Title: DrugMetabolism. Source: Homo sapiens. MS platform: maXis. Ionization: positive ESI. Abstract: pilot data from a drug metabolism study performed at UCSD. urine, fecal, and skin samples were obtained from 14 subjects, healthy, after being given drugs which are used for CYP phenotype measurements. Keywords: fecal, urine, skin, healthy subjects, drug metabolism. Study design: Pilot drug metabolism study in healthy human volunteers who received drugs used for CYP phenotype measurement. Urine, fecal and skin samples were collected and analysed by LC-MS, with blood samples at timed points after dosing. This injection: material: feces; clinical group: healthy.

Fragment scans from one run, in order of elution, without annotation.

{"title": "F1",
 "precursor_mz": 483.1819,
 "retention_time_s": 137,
 "mzs": [483.1873, 466.6982, 443.0016, 377.1695, 321.1375, 320.1827, 319.1132, 317.9551, 227.0963, 209.0814],
 "intensities": [100, 11, 12, 12, 12, 11, 11, 11, 11, 11]}

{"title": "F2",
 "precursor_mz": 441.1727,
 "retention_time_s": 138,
 "mzs": [441.1717, 436.0175, 394.8290, 372.0809, 303.0133, 233.0651, 214.1079, 203.0936, 179.1086, 173.0603],
 "intensities": [100, 9, 9, 7, 9, 9, 8, 8, 7, 7]}

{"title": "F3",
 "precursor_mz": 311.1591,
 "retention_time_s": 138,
 "mzs": [309.1804, 309.1245, 281.1233, 280.1295, 270.9081, 263.1198, 250.1337, 225.0698, 149.0628, 130.0474],
 "intensities": [100, 64, 77, 54, 49, 51, 49, 59, 69, 57]}

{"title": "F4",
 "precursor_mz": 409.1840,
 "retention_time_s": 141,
 "mzs": [409.1858, 407.1852, 403.8951, 402.6925, 391.2216, 391.0903, 362.9184, 356.0867, 209.1166, 198.0533],
 "intensities": [100, 19, 7, 6, 6, 5, 6, 5, 7, 5]}

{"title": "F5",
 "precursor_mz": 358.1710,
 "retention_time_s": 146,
 "mzs": [358.1704, 356.1768, 335.3522, 312.1761, 279.1113, 240.0748, 227.1825, 185.0923, 176.0667, 163.0739],
 "intensities": [100, 7, 7, 10, 7, 7, 7, 6, 6, 21]}

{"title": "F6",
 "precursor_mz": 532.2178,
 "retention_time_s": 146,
 "mzs": [532.2179, 487.5531, 475.1629, 474.1457, 473.1474, 360.1516, 357.1364, 325.1048, 319.0804, 275.0945],
 "intensities": [77, 15, 15, 25, 100, 8, 8, 7, 9, 12]}

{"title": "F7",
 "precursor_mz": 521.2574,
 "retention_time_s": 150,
 "mzs": [521.2576, 519.6165, 519.1296, 487.1317, 425.2315, 341.3102, 337.1053, 293.1343, 289.0904, 277.1217],
 "intensities": [100, 9, 18, 10, 10, 9, 12, 10, 9, 11]}

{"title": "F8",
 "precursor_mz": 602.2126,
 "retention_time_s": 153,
 "mzs": [602.2163, 590.2011, 521.6942, 521.1848, 393.1420, 388.1798, 291.1287, 267.1219, 250.1112, 249.1111],
 "intensities": [38, 7, 10, 15, 9, 6, 6, 16, 7, 100]}

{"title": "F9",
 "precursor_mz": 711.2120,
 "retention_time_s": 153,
 "mzs": [711.2108, 704.4224, 550.1631, 549.1501, 524.0083, 444.5217, 397.1761, 365.1462, 365.0883, 163.0321],
 "intensities": [100, 6, 6, 27, 7, 10, 6, 8, 7, 6]}

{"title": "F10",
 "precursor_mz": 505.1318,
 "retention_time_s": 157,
 "mzs": [505.1338, 503.2150, 417.0766, 379.1395, 308.1936, 303.0175, 230.1305, 213.1795, 212.0779, 181.0529],
 "intensities": [100, 5, 6, 6, 6, 5, 6, 6, 5, 11]}

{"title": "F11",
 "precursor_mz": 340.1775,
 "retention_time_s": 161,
 "mzs": [340.1792, 338.1084, 337.1154, 316.1056, 312.6630, 247.0940, 240.0835, 166.0818, 163.0730, 105.0296],
 "intensities": [51, 100, 8, 5, 4, 4, 6, 4, 20, 9]}

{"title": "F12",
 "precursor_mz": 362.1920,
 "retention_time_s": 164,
 "mzs": [362.1925, 299.0108, 293.2069, 289.9277, 280.8756, 246.9908, 237.0868, 229.0279, 163.0728, 126.0879],
 "intensities": [100, 10, 17, 12, 11, 10, 10, 10, 42, 12]}

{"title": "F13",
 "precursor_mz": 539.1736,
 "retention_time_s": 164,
 "mzs": [539.1741, 537.2619, 521.1744, 477.1848, 357.1634, 343.1417, 337.1114, 302.0776, 249.0733, 231.0875],
 "intensities": [100, 7, 8, 7, 7, 9, 12, 8, 7, 9]}

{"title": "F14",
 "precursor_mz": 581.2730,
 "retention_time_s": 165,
 "mzs": [581.2677, 578.2910, 411.1826, 383.0424, 338.1044, 337.1032, 282.1910, 268.1599, 267.1580, 265.1433],
 "intensities": [3, 3, 3, 2, 4, 15, 3, 15, 100, 4]}

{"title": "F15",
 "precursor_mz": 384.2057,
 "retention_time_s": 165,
 "mzs": [384.2042, 382.2065, 381.7022, 351.0258, 320.9705, 223.0442, 185.0936, 163.0413, 160.9869, 130.0847],
 "intensities": [100, 7, 5, 5, 4, 5, 4, 4, 4, 5]}

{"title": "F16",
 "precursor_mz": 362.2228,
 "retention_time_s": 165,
 "mzs": [360.1543, 301.1154, 197.1006, 163.0748, 155.0988, 133.0840, 124.0895, 105.0322, 89.0566, 87.0369],
 "intensities": [37, 36, 43, 64, 66, 100, 38, 49, 38, 38]}

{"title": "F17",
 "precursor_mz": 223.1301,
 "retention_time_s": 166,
 "mzs": [223.1316, 217.0222, 200.9706, 198.0899, 197.1563, 172.9590, 148.0751, 143.1035, 106.0365, 105.0296],
 "intensities": [100, 6, 5, 4, 4, 5, 11, 5, 4, 8]}

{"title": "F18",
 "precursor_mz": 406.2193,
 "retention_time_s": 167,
 "mzs": [406.2189, 404.2098, 403.7052, 377.9684, 367.1419, 348.1264, 343.1032, 328.9841, 263.0695, 149.0550],
 "intensities": [100, 9, 7, 3, 3, 3, 3, 3, 3, 3]}

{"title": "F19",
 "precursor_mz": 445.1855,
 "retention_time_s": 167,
 "mzs": [445.1859, 404.1552, 352.2216, 342.1407, 318.1483, 303.1743, 300.0331, 281.1208, 180.1047, 86.0939],
 "intensities": [100, 6, 6, 6, 7, 9, 7, 6, 9, 6]}

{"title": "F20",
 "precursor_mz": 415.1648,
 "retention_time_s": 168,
 "mzs": [415.1651, 413.2064, 330.0856, 319.1385, 281.0884, 264.0847, 263.0818, 245.0704, 245.0054, 227.0602],
 "intensities": [100, 3, 3, 4, 3, 3, 40, 29, 3, 17]}

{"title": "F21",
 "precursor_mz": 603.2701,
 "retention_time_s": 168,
 "mzs": [569.2028, 417.1779, 416.1665, 415.1646, 365.1372, 337.0992, 263.0785, 245.0674, 227.0606, 209.0453],
 "intensities": [3, 3, 14, 100, 2, 3, 7, 12, 7, 3]}

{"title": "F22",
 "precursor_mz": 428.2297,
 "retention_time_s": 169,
 "mzs": [428.2278, 425.7194, 416.6590, 334.1016, 314.1201, 307.1763, 284.1251, 232.1295, 220.1075, 133.0844],
 "intensities": [100, 8, 9, 8, 7, 7, 8, 7, 7, 14]}

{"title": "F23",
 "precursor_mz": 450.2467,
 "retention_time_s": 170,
 "mzs": [450.2440, 448.2210, 447.7393, 447.2374, 325.1862, 305.0741, 254.0757, 242.1612, 221.0961, 210.1107],
 "intensities": [100, 6, 10, 7, 5, 5, 6, 5, 5, 5]}

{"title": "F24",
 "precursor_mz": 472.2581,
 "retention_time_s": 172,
 "mzs": [472.2552, 470.2701, 469.7696, 451.2475, 416.1116, 345.1800, 315.1493, 259.0868, 232.1359, 133.0836],
 "intensities": [100, 12, 8, 8, 7, 9, 8, 11, 9, 9]}

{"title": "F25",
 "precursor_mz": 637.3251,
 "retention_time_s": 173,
 "mzs": [637.3243, 635.3128, 633.8421, 513.2434, 512.2357, 470.2631, 469.2642, 345.1791, 344.1726, 343.1679],
 "intensities": [100, 5, 4, 4, 6, 5, 11, 10, 25, 15]}

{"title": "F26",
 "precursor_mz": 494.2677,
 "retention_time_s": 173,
 "mzs": [494.2696, 492.2649, 491.7699, 491.2557, 467.0991, 254.1445, 180.0992, 166.0877, 163.1567, 151.0360],
 "intensities": [100, 4, 5, 16, 5, 6, 7, 6, 4, 8]}

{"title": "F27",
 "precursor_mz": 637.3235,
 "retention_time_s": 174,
 "mzs": [637.3236, 635.3152, 512.2380, 470.2636, 469.2565, 459.2446, 345.1730, 344.1764, 343.1613, 321.1757],
 "intensities": [100, 8, 8, 9, 24, 8, 14, 42, 24, 8]}

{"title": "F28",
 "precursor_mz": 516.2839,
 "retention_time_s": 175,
 "mzs": [516.2841, 493.1090, 440.0731, 307.1474, 303.1638, 254.1478, 225.1379, 180.1123, 166.0832, 133.0819],
 "intensities": [100, 4, 5, 7, 6, 5, 5, 7, 6, 7]}

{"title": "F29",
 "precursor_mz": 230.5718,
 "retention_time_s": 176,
 "mzs": [215.0232, 207.0542, 197.0125, 181.0399, 179.0008, 163.0275, 160.9910, 150.0610, 149.0566, 105.0301],
 "intensities": [53, 26, 54, 17, 61, 29, 23, 12, 23, 100]}

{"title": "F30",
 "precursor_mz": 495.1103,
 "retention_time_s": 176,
 "mzs": [493.1763, 460.1347, 459.1330, 305.0269, 304.0338, 303.0312, 301.0952, 285.0638, 285.0208, 267.0532],
 "intensities": [24, 12, 42, 19, 12, 100, 24, 45, 22, 38]}

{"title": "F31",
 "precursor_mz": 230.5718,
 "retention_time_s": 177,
 "mzs": [225.0626, 215.0237, 207.0519, 197.0123, 179.0020, 163.0250, 160.9910, 149.0574, 145.0152, 105.0309],
 "intensities": [13, 34, 20, 52, 33, 16, 28, 17, 10, 100]}

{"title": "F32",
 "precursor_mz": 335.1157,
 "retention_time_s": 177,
 "mzs": [313.0610, 285.0622, 267.0510, 231.0825, 230.0696, 207.0559, 197.0114, 150.0599, 149.0549, 105.0310],
 "intensities": [3, 2, 4, 3, 100, 3, 3, 2, 3, 5]}

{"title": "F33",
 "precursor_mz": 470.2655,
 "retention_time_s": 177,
 "mzs": [470.2649, 347.1858, 346.1779, 345.1814, 272.1472, 263.1205, 261.1108, 197.1079, 180.1000, 166.0818],
 "intensities": [100, 2, 7, 28, 2, 3, 2, 3, 2, 3]}

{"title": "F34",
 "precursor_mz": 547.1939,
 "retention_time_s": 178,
 "mzs": [545.2906, 339.1093, 338.1087, 337.1047, 306.1420, 241.0772, 234.0844, 233.0776, 133.0858],
 "intensities": [1, 3, 22, 100, 1, 1, 4, 17, 2]}

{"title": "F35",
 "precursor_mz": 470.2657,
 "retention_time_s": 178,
 "mzs": [470.2650, 468.2630, 467.2464, 346.1898, 346.1289, 345.1834, 298.0502, 261.1133, 233.0726, 180.1033],
 "intensities": [100, 2, 3, 7, 6, 18, 2, 5, 4, 3]}

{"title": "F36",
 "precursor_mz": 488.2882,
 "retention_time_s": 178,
 "mzs": [488.2870, 486.2711, 474.3523, 418.7032, 334.0885, 197.1114, 196.1035, 184.1082, 178.0938, 149.0619],
 "intensities": [100, 6, 8, 5, 5, 4, 57, 7, 8, 5]}

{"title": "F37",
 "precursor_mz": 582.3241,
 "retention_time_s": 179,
 "mzs": [582.3224, 580.3669, 579.8336, 558.3943, 534.1457, 337.1061, 295.0928, 289.1371, 277.1007, 235.0963],
 "intensities": [100, 5, 7, 6, 5, 11, 5, 7, 5, 5]}

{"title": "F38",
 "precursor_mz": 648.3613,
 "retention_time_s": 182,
 "mzs": [648.3627, 646.3746, 645.0045, 627.3356, 503.2534, 502.2490, 354.0547, 338.1080, 337.1050, 221.1373],
 "intensities": [10, 2, 4, 2, 3, 2, 2, 12, 100, 5]}

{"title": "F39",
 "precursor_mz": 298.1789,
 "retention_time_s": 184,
 "mzs": [298.1804, 285.1611, 268.1648, 211.0429, 166.0895, 164.0671, 149.0588, 126.0899, 125.0802, 83.0803],
 "intensities": [61, 21, 10, 10, 21, 10, 11, 100, 9, 23]}

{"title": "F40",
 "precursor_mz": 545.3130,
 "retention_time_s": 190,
 "mzs": [545.3117, 543.1649, 533.6658, 421.2366, 338.1051, 337.1047, 298.1629, 297.1559, 233.0750, 166.0888],
 "intensities": [27, 6, 6, 11, 10, 100, 11, 9, 7, 7]}

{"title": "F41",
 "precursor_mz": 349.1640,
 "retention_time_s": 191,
 "mzs": [349.1621, 347.1816, 346.2029, 331.1420, 300.1168, 289.1302, 207.0994, 173.1332, 143.1093, 124.0767],
 "intensities": [100, 12, 9, 8, 10, 8, 10, 7, 10, 8]}

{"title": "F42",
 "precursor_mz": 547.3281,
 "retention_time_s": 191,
 "mzs": [547.3290, 545.3154, 423.2461, 422.2471, 338.1095, 337.1061, 298.1708, 297.1682, 272.1547, 233.0786],
 "intensities": [100, 16, 6, 16, 11, 64, 12, 7, 8, 10]}

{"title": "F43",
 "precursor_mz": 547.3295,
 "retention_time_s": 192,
 "mzs": [547.3275, 423.2465, 422.2440, 338.1061, 337.1037, 298.1711, 297.1590, 272.1500, 234.0777, 233.0775],
 "intensities": [100, 6, 11, 14, 73, 17, 6, 8, 5, 11]}

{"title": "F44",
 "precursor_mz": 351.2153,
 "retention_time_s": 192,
 "mzs": [351.2173, 349.1945, 349.1497, 318.2219, 303.1198, 297.0132, 211.1386, 206.0802, 196.0819, 186.9320],
 "intensities": [100, 16, 8, 4, 5, 5, 7, 4, 4, 4]}

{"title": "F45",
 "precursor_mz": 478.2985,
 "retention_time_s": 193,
 "mzs": [478.2995, 460.1634, 458.3604, 448.1245, 440.1142, 398.3455, 382.3230, 381.3385, 380.3317, 180.0997],
 "intensities": [100, 3, 5, 3, 3, 18, 4, 22, 37, 3]}

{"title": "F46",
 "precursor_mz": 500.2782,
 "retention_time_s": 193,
 "mzs": [500.2791, 446.5072, 381.3422, 380.3302, 364.1580, 329.1851, 285.1858, 282.9713, 273.0321, 180.1170],
 "intensities": [100, 5, 5, 12, 6, 19, 5, 4, 7, 4]}

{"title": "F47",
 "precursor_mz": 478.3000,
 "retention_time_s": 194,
 "mzs": [478.2970, 476.3648, 407.0735, 399.3463, 398.3432, 389.0615, 381.3334, 380.3344, 267.1146, 176.0492],
 "intensities": [100, 9, 8, 9, 18, 10, 13, 58, 7, 9]}

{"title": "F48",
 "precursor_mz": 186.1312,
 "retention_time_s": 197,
 "mzs": [186.1328, 181.1256, 166.9426, 163.1129, 146.1076, 145.1050, 128.0966, 127.0884, 89.0355, 75.0312],
 "intensities": [18, 43, 7, 100, 18, 36, 11, 22, 8, 8]}

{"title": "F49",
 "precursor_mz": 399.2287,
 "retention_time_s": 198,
 "mzs": [399.2319, 337.1006, 294.1873, 293.1852, 275.1695, 274.1442, 214.1195, 169.1073, 168.1016, 149.0591],
 "intensities": [73, 17, 11, 99, 23, 50, 10, 12, 100, 32]}

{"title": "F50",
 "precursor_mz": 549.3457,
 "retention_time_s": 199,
 "mzs": [549.3440, 547.3364, 425.2704, 424.2614, 338.1107, 337.1056, 301.1867, 300.1811, 299.1734, 233.0798],
 "intensities": [100, 13, 19, 11, 23, 87, 13, 17, 22, 18]}

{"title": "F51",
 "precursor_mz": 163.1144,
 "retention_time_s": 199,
 "mzs": [152.0810, 151.0688, 149.0639, 140.0617, 128.0444, 119.0430, 105.0327, 101.0270, 97.9869, 84.9512],
 "intensities": [15, 24, 15, 28, 15, 11, 100, 11, 10, 10]}

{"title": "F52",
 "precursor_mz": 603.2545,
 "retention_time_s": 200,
 "mzs": [598.2552, 481.1139, 480.1298, 461.1912, 366.1365, 365.1884, 365.1376, 315.0441, 293.1942, 140.0596],
 "intensities": [9, 10, 23, 9, 18, 11, 100, 14, 10, 12]}

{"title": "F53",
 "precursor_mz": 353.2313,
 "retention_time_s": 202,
 "mzs": [353.2338, 351.2112, 331.0647, 313.0521, 307.1773, 287.9807, 237.1069, 229.0627, 226.1264, 213.0420],
 "intensities": [100, 9, 7, 5, 5, 5, 8, 4, 5, 5]}

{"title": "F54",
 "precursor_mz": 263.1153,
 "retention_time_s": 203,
 "mzs": [263.1162, 261.1100, 261.0748, 247.0295, 242.8963, 239.1142, 224.1556, 222.1076, 181.0386, 139.8466],
 "intensities": [42, 100, 4, 3, 3, 3, 3, 3, 3, 4]}

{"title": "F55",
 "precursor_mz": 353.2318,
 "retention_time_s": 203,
 "mzs": [353.2337, 351.2387, 351.1917, 336.2079, 333.0555, 331.0651, 302.0267, 291.1261, 199.0781, 197.1022],
 "intensities": [100, 7, 8, 6, 5, 5, 5, 6, 5, 5]}

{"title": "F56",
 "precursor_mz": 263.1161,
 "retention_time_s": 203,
 "mzs": [263.1163, 261.1094, 247.1661, 243.0928, 243.0326, 230.1355, 220.9226, 179.0681, 139.0334],
 "intensities": [31, 100, 3, 3, 3, 4, 2, 3, 3]}

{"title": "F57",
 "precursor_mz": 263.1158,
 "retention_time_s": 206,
 "mzs": [263.1155, 261.1094, 105.0280],
 "intensities": [23, 100, 1]}

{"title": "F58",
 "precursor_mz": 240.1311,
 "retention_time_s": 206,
 "mzs": [164.0780, 163.0741, 123.0387, 118.0944, 117.0874, 105.0313, 99.0733],
 "intensities": [7, 100, 2, 2, 15, 24, 2]}

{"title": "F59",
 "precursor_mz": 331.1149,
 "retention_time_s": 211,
 "mzs": [331.1190, 293.2155, 275.8405, 268.0742, 243.1401, 195.1341, 191.9665, 177.1295, 149.0571, 106.0294],
 "intensities": [72, 19, 14, 11, 10, 19, 11, 11, 100, 11]}

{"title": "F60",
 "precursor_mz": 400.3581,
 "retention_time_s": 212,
 "mzs": [400.3589, 378.0295, 376.9992, 372.2134, 365.9975, 316.9762, 281.0906, 149.0783, 149.0551, 119.0678],
 "intensities": [100, 4, 9, 4, 5, 4, 4, 3, 4, 3]}
